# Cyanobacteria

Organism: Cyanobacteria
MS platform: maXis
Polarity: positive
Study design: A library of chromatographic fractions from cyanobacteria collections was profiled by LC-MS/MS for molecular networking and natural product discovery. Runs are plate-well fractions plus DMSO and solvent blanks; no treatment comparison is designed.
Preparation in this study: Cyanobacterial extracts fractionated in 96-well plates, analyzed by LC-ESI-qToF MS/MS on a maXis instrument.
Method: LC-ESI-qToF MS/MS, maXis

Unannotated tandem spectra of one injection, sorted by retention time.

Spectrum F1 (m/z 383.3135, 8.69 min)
151.1001:4 159.0277:4 163.0053:4 205.1808:4 236.1210:4 253.2411:5 281.1982:4 283.2678:5 295.1980:12 313.2057:5 316.2032:4 321.1667:4 331.2157:4 339.1454:5 345.2089:4 346.2821:5 347.2235:4 353.1935:6 360.2537:3 363.7408:4 369.0590:4 377.3600:4 380.2885:4 381.1856:5 381.2789:4 381.3221:9 381.3735:5 383.3130:100

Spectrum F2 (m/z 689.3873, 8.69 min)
168.0676:8 195.0988:6 233.0727:6 263.1837:6 267.1278:6 277.2108:6 281.0747:5 297.0823:5 301.2408:8 303.2268:6 313.1951:5 320.2613:6 334.2794:6 374.1656:6 391.2099:5 392.1671:5 411.2531:5 411.3034:5 423.1558:6 446.3387:6 447.3779:7 495.4492:7 496.4464:5 525.4244:6 548.9114:5 555.3651:5 569.4363:10 589.3633:6 596.7207:6 601.2947:6 620.4391:6 673.4395:6 685.4315:7 687.3898:8 687.4279:12 689.3876:100

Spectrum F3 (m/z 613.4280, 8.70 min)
125.0908:1 151.1099:1 165.9714:1 171.0662:1 173.0762:1 197.0162:1 217.1210:1 219.2052:1 228.1675:1 243.9407:1 252.1119:1 255.2151:1 263.1613:1 292.1073:1 301.2114:1 311.2857:2 319.2295:1 328.2246:1 331.1626:1 332.1800:2 341.1719:1 348.1255:1 388.3849:1 425.3452:2 462.7812:1 476.3705:1 499.2845:1 535.8779:1 546.4578:1 573.4058:2 576.3760:1 599.4955:1 610.4216:1 611.3958:2 613.4305:100

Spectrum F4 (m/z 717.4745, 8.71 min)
153.0637:1 172.1404:1 173.1367:1 184.1051:1 197.0106:1 199.1674:1 200.1761:1 277.0387:1 291.0281:1 297.0826:2 305.2544:1 313.1988:1 318.2381:1 335.1696:1 388.7851:1 397.0341:1 403.1112:1 411.2898:2 425.3123:1 427.2843:1 438.4107:1 444.8560:1 450.1735:1 499.2400:1 526.2144:1 532.3637:1 534.4782:1 541.3097:1 607.1903:1 612.3901:2 627.8431:1 686.4453:1 714.4614:1 715.4040:3 715.4409:2 717.4752:100

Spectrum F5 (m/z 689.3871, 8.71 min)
109.1046:9 155.1043:7 159.1232:7 177.1190:9 218.9077:8 237.0243:8 249.1030:8 270.2468:8 301.2213:7 311.1171:6 341.0763:6 367.0585:7 377.2404:7 404.2526:7 408.3003:6 416.3628:7 458.3135:6 471.3406:6 521.3224:8 553.5004:8 569.4210:6 569.4564:6 570.4520:7 578.3894:12 591.0658:10 606.3470:6 616.0895:6 621.7440:6 622.4588:6 639.5366:10 650.0079:6 686.4056:10 687.3867:6 687.4413:7 687.5013:6 689.3953:100

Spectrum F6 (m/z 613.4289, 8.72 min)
279.1393:1 290.2034:1 309.2714:1 311.2797:1 355.2165:1 405.4215:1 489.3060:1 573.4645:1 580.8422:1 610.4775:1 611.1835:1 611.3042:1 611.3978:1 611.4330:1 613.4298:100

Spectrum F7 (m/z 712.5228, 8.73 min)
158.9674:17 171.1400:47 172.1450:12 173.0764:14 185.1503:25 199.1702:64 199.2123:13 201.1790:17 227.0713:13 278.0597:16 290.1729:14 297.2856:14 301.2111:25 302.2128:15 355.2652:16 371.3336:14 373.9037:12 375.0168:22 377.1821:12 385.1046:20 397.1805:17 414.1399:13 427.2844:12 469.1089:14 470.1052:13 481.9814:13 501.3407:12 551.1191:15 582.0275:16 628.2416:12 633.3903:13 648.0501:13 694.5300:12 699.3691:12 710.5121:30 712.5308:100

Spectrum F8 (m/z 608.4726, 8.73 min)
127.0303:15 158.0153:16 163.1120:19 170.9620:12 173.0790:19 196.1677:17 226.9573:22 239.0815:14 242.9530:13 277.0053:12 279.2357:15 283.2598:13 309.1751:12 309.2785:100 310.2798:87 311.2768:15 319.0976:13 322.1482:13 331.1913:13 351.2272:11 351.2850:16 409.2939:12 426.3099:13 459.8440:13 491.1039:12 511.3950:13 538.1512:12 553.4484:13 571.4835:13 591.4495:52 592.4492:20 605.4451:13 606.4402:28 608.4709:46

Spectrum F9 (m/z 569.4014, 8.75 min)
121.1028:3 137.0966:6 137.1362:4 158.9627:4 171.0998:4 173.0762:4 173.1522:3 185.7748:3 199.2122:3 213.0663:3 223.1326:4 226.9512:4 228.2002:3 298.0949:3 310.2810:3 310.8780:4 330.9159:3 357.2448:4 362.9238:8 406.0868:3 413.2572:3 418.8798:3 422.2348:4 430.9252:7 435.1656:4 451.3180:4 465.3272:3 525.3055:4 549.7693:5 553.4246:3 566.3231:3 566.4463:4 567.0291:3 567.2867:3 567.3854:5 569.4007:100

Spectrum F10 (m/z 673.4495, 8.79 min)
186.1547:1 189.0853:1 190.8959:1 191.1022:1 191.1379:1 199.1699:1 200.1683:1 200.9547:1 229.0728:1 251.0885:1 288.9252:1 295.1537:1 303.0358:1 355.1748:1 377.2358:1 420.3717:1 423.2780:1 433.2452:2 493.3376:1 501.3098:1 527.7118:1 529.3253:1 537.1675:1 604.1375:1 615.3326:1 617.3486:1 625.1667:1 626.2669:1 633.3745:1 669.5036:1 670.5059:2 670.9536:1 671.4256:1 671.4976:1 671.9055:1 673.4491:100

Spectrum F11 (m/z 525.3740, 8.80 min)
145.0959:3 184.8865:2 185.8941:3 191.1407:3 222.1880:3 270.3247:3 273.1232:2 283.1870:4 315.1349:3 320.8687:3 328.9527:3 371.1877:4 381.1462:3 385.0534:3 393.3261:4 407.1501:2 411.2324:3 443.2068:3 451.3769:3 475.4794:3 478.9620:3 487.3702:3 488.2714:2 492.3567:4 493.4171:3 497.2087:3 497.5461:3 505.3588:3 522.0305:3 522.5941:22 522.7720:5 523.0405:3 523.5966:19 525.3753:100

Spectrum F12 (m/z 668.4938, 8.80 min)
125.0549:16 128.1159:17 158.9635:17 162.0915:15 171.1380:82 172.1400:40 181.1944:13 185.1515:19 185.1919:13 186.1900:15 199.1686:72 200.1711:13 226.9451:13 259.1308:15 266.2206:12 297.2844:15 309.1712:14 311.2148:14 311.2885:14 331.9258:18 349.2620:14 379.2447:13 391.0795:16 392.2966:13 505.0636:14 522.7583:13 529.3315:14 533.3274:13 552.1936:13 562.3890:18 586.5153:16 608.9214:18 611.4288:13 636.3834:16 666.4129:20 668.4963:100
